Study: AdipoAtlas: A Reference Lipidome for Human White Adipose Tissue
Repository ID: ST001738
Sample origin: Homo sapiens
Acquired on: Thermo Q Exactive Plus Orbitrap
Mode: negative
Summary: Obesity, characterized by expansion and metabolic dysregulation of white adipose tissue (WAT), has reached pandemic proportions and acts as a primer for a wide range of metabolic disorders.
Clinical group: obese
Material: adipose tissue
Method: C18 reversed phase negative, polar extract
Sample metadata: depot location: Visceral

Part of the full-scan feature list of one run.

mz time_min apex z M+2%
192.929 11.28 4.7e4 - -
215.868 11.31 5.3e4 - -
989.600 11.36 6.6e4 - -
333.898 11.36 4.5e4 - -
265.951 11.37 6.0e4 - -
284.925 11.37 5.1e4 - -
234.761 11.38 1.1e5 - -
362.941 11.39 3.6e5 1 5
572.852 11.39 9.9e4 - -
232.764 11.39 1.7e5 - -
352.912 11.39 7.7e4 - -
462.880 11.39 7.7e4 - -
509.330 11.40 6.8e4 - -
479.320 11.41 1.0e5 1 -
990.603 11.41 4.6e4 - -
364.878 11.41 4.3e4 - -
256.955 11.44 6.6e4 - -
243.953 11.47 5.1e4 - -
158.978 11.51 6.7e5 - -
463.896 11.51 4.8e4 - -
498.847 11.52 4.9e4 - -
134.865 11.53 1.1e6 - -
158.978 11.55 6.7e5 - -
243.947 11.55 7.5e4 - -
158.978 11.58 6.6e5 - -
424.912 11.58 9.9e4 - -
368.889 11.58 2.3e5 - -
230.766 11.58 1.6e5 - -
264.934 11.58 5.3e4 - -
244.888 11.59 6.5e4 - -
506.861 11.61 5.0e4 - -
236.759 11.61 4.5e4 - -
326.904 11.61 4.3e4 - -
232.915 11.62 1.5e5 - -
333.938 11.63 8.8e4 - -
296.890 11.63 7.4e4 - -
364.938 11.66 6.3e4 - -
300.902 11.67 1.5e5 - -
296.951 11.67 5.8e4 - -
401.925 11.67 5.8e4 - -
